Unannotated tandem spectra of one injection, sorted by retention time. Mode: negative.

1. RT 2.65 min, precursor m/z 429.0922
Strong: 110.023 111.023 215.003 317.073 | Medium: 228.020 235.145 236.980 299.159

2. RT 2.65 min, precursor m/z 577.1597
Strong: 192.048 | Medium: 74.007 | Weak: 171.061 171.100 193.054 243.062 289.103 333.084 345.123

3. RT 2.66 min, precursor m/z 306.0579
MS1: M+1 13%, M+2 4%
Strong: 61.988

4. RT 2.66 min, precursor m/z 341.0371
Strong: 42.001 59.012 110.023 111.023 152.033 200.059 | Medium: 87.046 96.979 180.072 263.078

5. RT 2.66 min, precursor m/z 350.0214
Strong: 61.987 110.023 126.977 | Medium: 111.027

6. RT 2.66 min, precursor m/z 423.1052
Strong: 107.055 110.023 111.020 146.964 179.025 190.957 207.994 282.041

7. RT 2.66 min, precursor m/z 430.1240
Strong: 61.982 107.053 111.020 311.164

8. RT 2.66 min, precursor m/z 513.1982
Strong: 155.031 165.051 250.078 269.090 301.123 311.149 311.164 345.144 382.034 469.259

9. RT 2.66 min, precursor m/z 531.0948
Strong: 330.031 399.044 | Medium: 256.229 267.012 305.231 306.246 330.003 399.024

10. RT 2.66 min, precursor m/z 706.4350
Strong: 171.102 243.193 253.215 255.226 616.438 616.476 632.382 706.441 | Medium: 617.471 632.491 633.396 646.362

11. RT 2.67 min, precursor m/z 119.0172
Strong: 59.014 | Weak: 46.996

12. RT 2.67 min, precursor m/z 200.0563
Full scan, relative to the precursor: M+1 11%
Strong: 59.018 82.033 | Medium: 61.984 66.032

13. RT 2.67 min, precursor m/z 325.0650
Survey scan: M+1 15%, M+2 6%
Strong: 110.023 111.021 | Medium: 41.999 80.915 152.038 200.055 | Weak: 59.016 61.983 78.918 82.028 96.043 122.024 140.036 141.002 153.031 227.200 236.066 243.060

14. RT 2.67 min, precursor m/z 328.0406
Strong: 61.987 110.029 111.018 126.978 140.034 152.035 153.026 200.051 | Medium: 41.996 42.002 80.917 124.000 200.057 243.058

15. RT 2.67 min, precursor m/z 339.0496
Strong: 94.982 | Medium: 59.012 | Weak: 79.959 126.975 130.084 164.036 174.989

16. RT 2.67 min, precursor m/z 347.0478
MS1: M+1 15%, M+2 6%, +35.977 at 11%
Strong: 94.979 123.997 164.034 174.018 214.999 | Medium: 41.995 75.007 82.028 103.002 110.020 111.017 132.998 150.013 160.035 165.049 175.009

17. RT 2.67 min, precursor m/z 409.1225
Strong: 165.060 | Medium: 103.052 147.050 | Weak: 110.026 119.051 153.000 164.038

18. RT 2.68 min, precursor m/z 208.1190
Strong: 79.955 122.973 | Medium: 94.065 94.978

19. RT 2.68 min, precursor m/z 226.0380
Strong: 61.989 | Medium: 41.998 117.022 147.033

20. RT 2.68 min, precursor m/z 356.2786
Strong: 74.027 | Medium: 68.998 100.039 134.049 234.155

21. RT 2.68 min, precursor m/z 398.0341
Strong: 352.038 | Medium: 61.987 79.961 119.944 237.224 352.012

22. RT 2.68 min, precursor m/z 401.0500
Strong: 41.997 59.014 111.014 111.024 157.029 157.050 199.046 200.049 207.992 229.050 289.077 341.021 352.049

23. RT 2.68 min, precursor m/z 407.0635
Strong: 91.053 200.047 215.005 243.060 | Medium: 59.009 110.021 152.035 153.026 163.040 193.007 200.057 207.994 289.055

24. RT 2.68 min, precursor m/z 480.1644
Strong: 236.098 255.233 283.258 | Medium: 88.042 91.057 152.996 196.039 224.065 227.204 284.264

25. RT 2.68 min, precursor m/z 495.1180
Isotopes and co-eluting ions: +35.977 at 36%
Strong: 111.021 255.231 271.062 | Medium: 383.087 | Weak: 190.957 236.089 281.230 477.259 480.302

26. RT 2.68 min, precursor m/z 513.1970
Strong: 155.045 301.111 | Medium: 61.990 111.015 165.054 313.105 324.999 345.123 345.136 345.157 383.089 389.161 389.175 469.265

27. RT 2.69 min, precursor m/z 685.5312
Strong: 685.527 | Weak: 78.958 155.038 168.041 301.101 301.116 683.358 683.420

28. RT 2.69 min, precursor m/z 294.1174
Strong: 59.016 100.037 | Medium: 61.988 83.016 110.023 111.018 111.024 112.042 119.947 130.086 135.043 140.029 200.051

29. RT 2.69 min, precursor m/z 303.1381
Strong: 110.023 111.023 | Medium: 41.999 130.084 140.031 152.035 200.057 | Weak: 59.013 66.033 82.026 98.057 122.021 130.092 153.036 158.064 211.143 243.055

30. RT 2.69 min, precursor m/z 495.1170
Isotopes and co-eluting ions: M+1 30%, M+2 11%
Strong: 111.023 | Medium: 110.023 271.057 | Weak: 152.991 200.047 383.078

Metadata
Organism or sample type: Homo sapiens
MS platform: ABI Sciex 6600 TripleTOF
Preparation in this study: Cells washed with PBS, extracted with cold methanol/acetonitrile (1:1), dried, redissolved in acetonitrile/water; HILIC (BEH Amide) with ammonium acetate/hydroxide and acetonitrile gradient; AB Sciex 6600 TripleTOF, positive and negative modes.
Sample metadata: strain: PLC/PRF/5 (PLC) hepatocellular carcinoma cell line; genotype: wild type; material: Cultured cells; chromatography: HILIC; ACQUITY UPLC BEH Amide (100 x 2.1mm,1.7um)
Data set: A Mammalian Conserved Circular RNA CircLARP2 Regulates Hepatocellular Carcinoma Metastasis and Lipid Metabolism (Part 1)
